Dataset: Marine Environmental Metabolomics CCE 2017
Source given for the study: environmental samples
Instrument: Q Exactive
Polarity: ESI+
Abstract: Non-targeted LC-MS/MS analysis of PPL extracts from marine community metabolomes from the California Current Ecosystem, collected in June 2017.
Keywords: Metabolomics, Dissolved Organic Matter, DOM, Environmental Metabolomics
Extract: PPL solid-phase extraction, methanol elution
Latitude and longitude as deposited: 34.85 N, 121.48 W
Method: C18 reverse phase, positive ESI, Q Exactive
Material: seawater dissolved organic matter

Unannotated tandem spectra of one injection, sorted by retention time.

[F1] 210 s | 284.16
dominant, over 30% | 284.1605
intermediate, 10 to 30% | 266.1506
minor, up to 10% | 110.0711; 126.1029; 156.0771; 170.0926; 204.1503; 210.1494; 220.0986; 222.1612; 224.1034; 224.1295; 224.1635; 238.1069; 240.1352; 240.1706; 248.1408; 266.1070

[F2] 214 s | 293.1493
dominant, over 30% | 293.1503
intermediate, 10 to 30% | 248.1281; 275.1389
minor, up to 10% | 136.0757; 159.0804; 159.1169; 173.0962; 187.1115; 190.0868; 202.1223; 220.0967; 229.0842; 230.1177; 233.1324; 247.1472; 261.1236; 275.1010; 276.1231

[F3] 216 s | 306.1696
dominant, over 30% | 306.1701
minor, up to 10% | 96.0808; 214.0878; 218.1175; 228.1381; 256.1337; 260.1270; 260.1648; 261.1244; 262.1803; 274.1168; 274.1444; 278.1391; 288.0882; 288.1251; 288.1599; 288.1965; 289.1543

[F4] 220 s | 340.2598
dominant, over 30% | 209.1651; 322.2490; 340.2592
intermediate, 10 to 30% | 96.0808; 114.0915; 227.1758
minor, up to 10% | 113.1074; 226.1919

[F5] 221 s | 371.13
dominant, over 30% | 173.0966; 189.0912; 201.0918; 203.1075; 215.1064; 217.0869; 217.1226; 219.1013; 243.1011; 247.0958; 261.1118; 271.0978; 289.1077; 307.1176; 317.1028; 325.1276; 335.1135; 353.1258

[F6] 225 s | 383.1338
dominant, over 30% | 187.1117; 189.0914; 201.0907; 203.1073; 213.0912; 227.1072; 229.1223; 231.1016; 259.0960; 273.1123; 291.1244; 301.1071; 305.1040; 319.1183; 337.1301; 347.1146; 365.1234; 383.1371

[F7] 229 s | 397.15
dominant, over 30% | 201.0909; 213.0914; 245.1172; 259.0959; 269.1173; 273.1126; 287.0922; 287.1277; 297.1119; 315.1228; 333.0967; 333.1342; 343.1188; 351.1459; 361.1300; 365.1331; 379.1451; 397.1547

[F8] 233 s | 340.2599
dominant, over 30% | 100.1121; 213.1964; 322.2489; 340.2594
intermediate, 10 to 30% | 196.1697
minor, up to 10% | 114.0914; 126.0914; 209.1650; 210.1492; 223.1445; 226.1917; 322.1302

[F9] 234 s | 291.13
dominant, over 30% | 124.0758; 245.1289; 273.1235; 291.1341
intermediate, 10 to 30% | 274.1071
minor, up to 10% | 200.1070; 202.1233; 217.0999; 228.1021; 229.1355; 230.1214; 246.1124; 247.1447

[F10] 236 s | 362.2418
dominant, over 30% | 362.2406
minor, up to 10% | 207.1142; 281.1022; 298.1453; 299.1126; 302.1047; 302.1395; 309.0969; 309.1321; 316.1197; 316.1559; 321.1433; 327.1071; 330.1402; 344.1153; 344.1538; 344.1941; 345.1477

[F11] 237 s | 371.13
dominant, over 30% | 109.0651; 173.0966; 177.0912; 189.0912; 201.0913; 219.1014; 243.1017; 247.0967; 261.1113; 289.1072; 289.1429; 293.1037; 307.1176; 317.1020; 325.1282; 326.0218; 335.1127; 353.1250

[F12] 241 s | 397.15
dominant, over 30% | 213.0920; 227.1072; 245.1173; 269.1171; 271.1330; 273.1123; 287.1274; 301.1078; 315.1224; 319.1203; 333.0971; 333.1337; 343.1184; 351.1457; 361.1296; 379.1021; 379.1433; 397.1536

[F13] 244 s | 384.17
dominant, over 30% | 243.1015; 260.0945; 292.1198; 302.1063; 303.1226; 320.1169; 320.1516; 321.1340; 331.1175; 331.1545; 338.1634; 348.1114; 348.1466; 349.1291; 366.1143; 366.1589; 367.1393; 384.1643

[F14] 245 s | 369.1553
dominant, over 30% | 173.0961; 185.0964; 189.0913; 203.1073; 227.1077; 231.1019; 241.1226; 245.1176; 259.0955; 259.1326; 287.1280; 305.1023; 305.1391; 323.1133; 323.1512; 333.1342; 351.1080; 351.1490

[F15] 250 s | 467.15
dominant, over 30% | 385.1268; 403.1393; 431.1302; 449.1411; 467.1479
intermediate, 10 to 30% | 83.0494; 95.0495; 199.1120; 237.1272; 297.1117; 311.1275; 343.1212; 357.1346; 371.1165; 389.1276; 421.1515; 447.3476; 449.1945

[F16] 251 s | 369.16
dominant, over 30% | 171.1168; 173.0957; 201.0916; 203.1071; 217.0865; 217.1223; 231.1016; 245.1172; 259.0962; 259.1324; 287.1279; 305.1022; 305.1387; 315.1226; 323.1132; 333.1346; 351.1090; 351.1477

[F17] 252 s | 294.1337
dominant, over 30% | 150.0915; 258.1125; 276.1225; 294.1338
intermediate, 10 to 30% | 138.0914; 202.1220; 230.1171; 248.1277; 262.1077
minor, up to 10% | 124.0759; 139.0392; 174.0919; 188.1074; 220.0976; 234.1122; 276.0889; 276.1605; 276.1974

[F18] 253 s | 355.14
dominant, over 30% | 157.1015; 173.0964; 187.1123; 189.0912; 203.1068; 217.0858; 217.1216; 231.1017; 245.1176; 249.1112; 263.1271; 273.1125; 277.1088; 291.1233; 309.1349; 319.1181; 337.1303; 355.1393

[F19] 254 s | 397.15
dominant, over 30% | 213.0913; 215.1069; 227.1072; 231.1016; 245.1177; 255.1018; 269.1175; 273.1123; 287.1278; 301.1079; 315.1230; 319.1198; 333.1338; 343.1179; 351.1470; 361.1302; 379.1418; 397.1472

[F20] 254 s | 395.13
dominant, over 30% | 215.1070; 229.1221; 257.1169; 271.0970; 285.1121; 289.1075; 303.1235; 313.1068; 313.1435; 331.1184; 331.1549; 349.1297; 359.1135; 359.1507; 377.1254; 377.1656; 395.1335
intermediate, 10 to 30% | 239.1077

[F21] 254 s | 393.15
dominant, over 30% | 375.0619
intermediate, 10 to 30% | 329.1398; 357.1355; 375.1458
minor, up to 10% | 227.1068; 241.1218; 269.1176; 283.1335; 287.1282; 301.1080; 301.1436; 311.1279; 315.1244; 329.1032; 347.1111; 347.1533; 361.1387; 375.1057

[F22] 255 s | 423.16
dominant, over 30% | 227.1069; 239.1083; 253.1227; 255.1013; 299.1280; 313.1078; 313.1441; 327.1237; 331.1189; 341.1020; 341.1399; 345.1367; 359.1103; 359.1528; 377.1668; 387.1476; 405.1186; 405.1641

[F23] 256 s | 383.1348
dominant, over 30% | 185.0960; 203.1066; 215.1069; 229.1227; 241.0870; 245.1175; 259.0970; 273.1124; 291.1240; 301.1071; 301.1437; 319.1183; 337.1299; 347.1136; 347.1511; 365.1252; 365.1674; 383.1344

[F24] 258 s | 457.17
dominant, over 30% | 109.0650; 135.0806; 137.0603; 147.0804; 159.0810; 175.0763; 189.0914; 213.0917; 227.1090; 243.1019; 315.1229; 329.1380; 357.1339; 361.1302; 375.1467; 403.1403; 421.1538; 447.3486

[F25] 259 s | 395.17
dominant, over 30% | 215.1071; 227.1079; 241.1228; 243.1020; 257.1163; 271.0981; 285.1124; 289.1082; 303.1235; 313.1066; 313.1430; 331.1183; 331.1550; 349.1305; 359.1136; 359.1516; 377.1205; 377.1729

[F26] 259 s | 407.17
dominant, over 30% | 213.0919; 227.1062; 241.1238; 253.1244; 255.1011; 269.1173; 297.1123; 301.1087; 315.1236; 325.1441; 343.1227; 343.1536; 347.1564; 361.1267; 371.1075; 371.1532; 389.1185; 389.1695

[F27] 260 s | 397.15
dominant, over 30% | 173.0965; 213.0917; 215.1066; 227.1079; 245.1175; 255.1018; 269.1176; 273.1125; 287.1277; 301.1078; 315.1231; 319.1200; 333.1341; 343.1188; 351.1476; 361.1296; 379.1409; 397.1529

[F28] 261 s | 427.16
dominant, over 30% | 177.0912; 215.1069; 229.1226; 231.1016; 257.1174; 271.0953; 285.1121; 289.1073; 299.1276; 303.1234; 317.1385; 331.1178; 345.1338; 349.1293; 363.1462; 373.1263; 391.1411; 409.1494

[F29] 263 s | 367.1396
dominant, over 30% | 173.0966; 187.1117; 201.0911; 215.1069; 229.1221; 243.1016; 257.1171; 261.1125; 275.1286; 285.1123; 303.1233; 321.1353; 331.1180; 331.1547; 335.1234; 349.1317; 349.1698; 367.1412

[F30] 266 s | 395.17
dominant, over 30% | 199.1126; 215.1071; 241.1224; 243.1018; 257.1178; 271.1323; 285.1126; 303.1238; 313.1074; 313.1436; 317.1042; 331.1188; 331.1549; 349.1299; 359.1132; 359.1505; 377.1248; 377.1642

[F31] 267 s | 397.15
dominant, over 30% | 173.0962; 227.1074; 231.1014; 245.1167; 255.1019; 259.0965; 269.1176; 273.1124; 287.1281; 301.1074; 305.1399; 315.1223; 319.1183; 333.1343; 351.1465; 361.1294; 379.1395; 397.1525

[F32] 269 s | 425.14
dominant, over 30% | 255.1391; 269.1171; 287.1285; 301.1081; 315.1231; 333.1342; 343.1182; 343.1556; 347.1118; 361.1298; 389.1175; 389.1694; 407.1280; 407.1857; 425.1440
intermediate, 10 to 30% | 213.0912; 257.1173; 297.1119

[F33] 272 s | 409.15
dominant, over 30% | 299.1282; 327.1237; 345.1351; 363.1463; 373.1261; 391.1398; 409.1514
intermediate, 10 to 30% | 211.1122; 215.1068; 229.1222; 239.1076; 241.1225; 253.1225; 285.1126; 303.1234; 313.1077; 317.1395; 331.1199

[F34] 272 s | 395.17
dominant, over 30% | 157.1015; 215.1072; 229.1223; 243.1011; 257.1176; 271.0970; 285.1123; 289.1078; 303.1237; 313.1433; 317.1032; 331.1179; 331.1548; 349.1293; 359.1129; 359.1505; 377.1248; 377.1642

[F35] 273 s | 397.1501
dominant, over 30% | 227.1074; 231.1015; 241.1230; 245.1175; 255.1024; 259.0958; 269.1178; 273.1125; 287.1279; 301.1074; 305.1400; 315.1226; 319.1192; 333.1333; 351.1455; 361.1293; 379.1391; 397.1509

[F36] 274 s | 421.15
dominant, over 30% | 403.1364; 421.1507
intermediate, 10 to 30% | 227.1082; 255.1390; 269.1176; 283.1338; 311.1278; 315.1240; 329.1407; 339.1235; 357.1318; 357.1758; 361.1339; 375.1458; 385.1241; 385.1683; 389.1273; 403.1926

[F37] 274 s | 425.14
dominant, over 30% | 227.1071; 241.1230; 269.1175; 273.1129; 287.1284; 301.1077; 315.1229; 319.1188; 329.1039; 343.1184; 343.1562; 347.1110; 361.1283; 389.1165; 389.1674; 407.1282; 407.1774; 425.1434

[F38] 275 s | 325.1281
dominant, over 30% | 145.1014; 173.0965; 177.0915; 191.1067; 201.0913; 215.1070; 217.1228; 219.1021; 233.1169; 243.1019; 247.0958; 261.1123; 279.1219; 289.1073; 289.1437; 307.1183; 307.1612; 325.1307

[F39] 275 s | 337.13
dominant, over 30% | 157.1013; 213.0917; 231.1012; 245.1166; 273.1126; 273.1487; 291.1237; 301.1441; 319.1202; 319.1576; 337.1312
intermediate, 10 to 30% | 171.1170; 173.0964; 185.0965; 187.1118; 203.1065; 213.1270; 217.1223

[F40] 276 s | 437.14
dominant, over 30% | 419.1826; 437.1433
intermediate, 10 to 30% | 299.1286; 313.1134; 313.1434; 327.1239; 327.1601; 345.1354; 355.1169; 355.1555; 359.1115; 373.1252; 373.1724; 383.1530; 391.1325; 401.1233; 401.1694; 419.1347

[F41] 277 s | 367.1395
dominant, over 30% | 229.1229; 243.1016; 257.1176; 285.1126; 303.1232; 321.1349; 331.1186; 349.1306; 367.1398
intermediate, 10 to 30% | 187.1120; 199.1123; 201.0913; 215.1070; 275.1289; 285.1487; 289.1080; 331.1562; 335.1207

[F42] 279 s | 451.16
dominant, over 30% | 387.1427; 433.1469; 451.1601
intermediate, 10 to 30% | 197.0964; 215.1075; 281.1176; 295.1318; 299.1286; 309.1121; 327.1233; 341.1408; 345.1356; 369.1341; 373.1317; 405.1585; 415.1342; 433.1984; 447.3478

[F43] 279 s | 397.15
dominant, over 30% | 227.1077; 229.1227; 231.1022; 245.1176; 269.1173; 273.1120; 287.1278; 291.1226; 301.1069; 315.1225; 319.1184; 333.1337; 337.1301; 351.1446; 361.1287; 365.1277; 379.1376; 397.1505

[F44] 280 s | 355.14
dominant, over 30% | 161.0962; 175.0756; 189.0912; 203.1071; 217.0868; 217.1221; 231.1021; 245.1176; 249.1121; 259.0963; 263.1269; 273.1122; 277.1071; 291.1227; 309.1326; 319.1177; 337.1291; 355.1380

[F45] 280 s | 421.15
dominant, over 30% | 403.1355; 421.1500
intermediate, 10 to 30% | 227.1071; 241.1224; 253.1234; 269.1173; 297.1116; 311.1272; 315.1233; 329.1405; 339.1229; 339.1552; 343.1198; 357.1335; 375.1432; 385.1241; 385.1722; 403.1915

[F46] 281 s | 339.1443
dominant, over 30% | 145.1015; 159.1172; 173.0960; 187.1119; 189.0911; 201.0914; 215.1075; 229.1226; 233.1170; 247.1328; 257.1170; 261.1128; 275.1282; 293.1393; 303.1230; 307.1275; 321.1353; 339.1472

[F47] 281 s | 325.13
dominant, over 30% | 145.1014; 173.0966; 175.1124; 187.1122; 191.1068; 201.0912; 215.1075; 219.1022; 233.1169; 243.1015; 247.0956; 261.1115; 279.1221; 289.1070; 289.1437; 307.1183; 307.1563; 325.1301

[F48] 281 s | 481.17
dominant, over 30% | 399.1414; 417.1587; 445.1491; 447.3499; 463.1579; 481.1674
intermediate, 10 to 30% | 163.0755; 175.0758; 189.0916; 201.0911; 281.1168; 311.1276; 339.1230; 353.1388; 357.1365; 371.1516; 385.1289; 449.1504

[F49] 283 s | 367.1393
dominant, over 30% | 215.1070; 229.1222; 243.1011; 257.1177; 261.1129; 275.1285; 285.1123; 289.1082; 303.1233; 321.1346; 331.1179; 331.1551; 349.1303; 349.1688; 367.1405
intermediate, 10 to 30% | 173.0965; 285.1485; 303.1591

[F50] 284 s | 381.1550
dominant, over 30% | 215.1069; 217.0865; 231.1015; 259.0964; 273.1125; 273.1488; 287.1281; 291.1234; 301.1075; 301.1434; 305.1023; 319.1182; 319.1551; 337.1293; 347.1128; 347.1506; 365.1241; 365.1632

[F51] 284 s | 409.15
dominant, over 30% | 299.1278; 345.1343; 363.1459; 373.1268; 391.1379; 409.1504
intermediate, 10 to 30% | 257.1168; 267.1020; 271.1306; 285.1120; 303.1234; 317.1397; 327.1227; 327.1600; 331.1185; 349.1285; 373.1676; 377.1272

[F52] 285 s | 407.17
dominant, over 30% | 157.1013; 227.1056; 241.1231; 255.1366; 269.1178; 283.1331; 297.1125; 297.1484; 315.1235; 325.1440; 329.1401; 343.1184; 343.1557; 361.1708; 371.1516; 375.1540; 389.1169; 389.1655

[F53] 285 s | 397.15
dominant, over 30% | 215.1073; 227.1079; 231.1013; 241.1229; 245.1172; 259.0959; 273.1125; 287.1280; 291.1235; 301.1071; 315.1228; 319.1190; 333.1340; 351.1439; 361.1276; 365.1306; 379.1380; 397.1492

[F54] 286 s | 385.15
dominant, over 30% | 163.0757; 173.0964; 189.0914; 201.0918; 215.1071; 219.1011; 233.1167; 243.1028; 257.1173; 261.1123; 275.1278; 289.1073; 303.1230; 307.1153; 321.1334; 331.1179; 349.1289; 367.1381

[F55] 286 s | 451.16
dominant, over 30% | 433.1453; 451.1605
intermediate, 10 to 30% | 175.0755; 225.1277; 237.1275; 239.1066; 281.1172; 299.1278; 313.1441; 327.1228; 341.1402; 369.1319; 369.1715; 387.1428; 405.1540; 415.1320; 419.1393; 447.3482

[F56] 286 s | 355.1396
dominant, over 30% | 159.1170; 173.0960; 187.1118; 189.0915; 203.1074; 217.0863; 217.1223; 227.1075; 231.1015; 245.1175; 249.1119; 259.0963; 273.1125; 277.1075; 291.1230; 309.1320; 319.1180; 337.1299

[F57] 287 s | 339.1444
dominant, over 30% | 145.1014; 171.1171; 173.0962; 187.1118; 189.0914; 201.0913; 215.1072; 229.1226; 233.1170; 247.1323; 257.1172; 261.1135; 275.1284; 293.1391; 303.1228; 307.1272; 321.1350; 339.1473

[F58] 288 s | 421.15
dominant, over 30% | 421.1494
intermediate, 10 to 30% | 173.0963; 211.1124; 227.1066; 241.1231; 253.1223; 311.1284; 315.1233; 329.1393; 339.1550; 343.1205; 357.1339; 357.1734; 375.1425; 385.1228; 385.1721; 403.1336; 403.1890

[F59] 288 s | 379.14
dominant, over 30% | 315.1230; 333.1344; 361.1299; 361.1690; 379.1391
intermediate, 10 to 30% | 171.1169; 199.1122; 227.1071; 241.1224; 255.1016; 255.1384; 269.1178; 287.1282; 297.1122; 297.1486; 315.1596; 343.1183; 343.1552

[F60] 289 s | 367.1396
dominant, over 30% | 171.1169; 215.1072; 229.1230; 243.1010; 257.1175; 261.1111; 275.1289; 285.1125; 285.1488; 289.1081; 303.1230; 303.1593; 321.1342; 331.1178; 331.1551; 349.1295; 349.1681; 367.1400
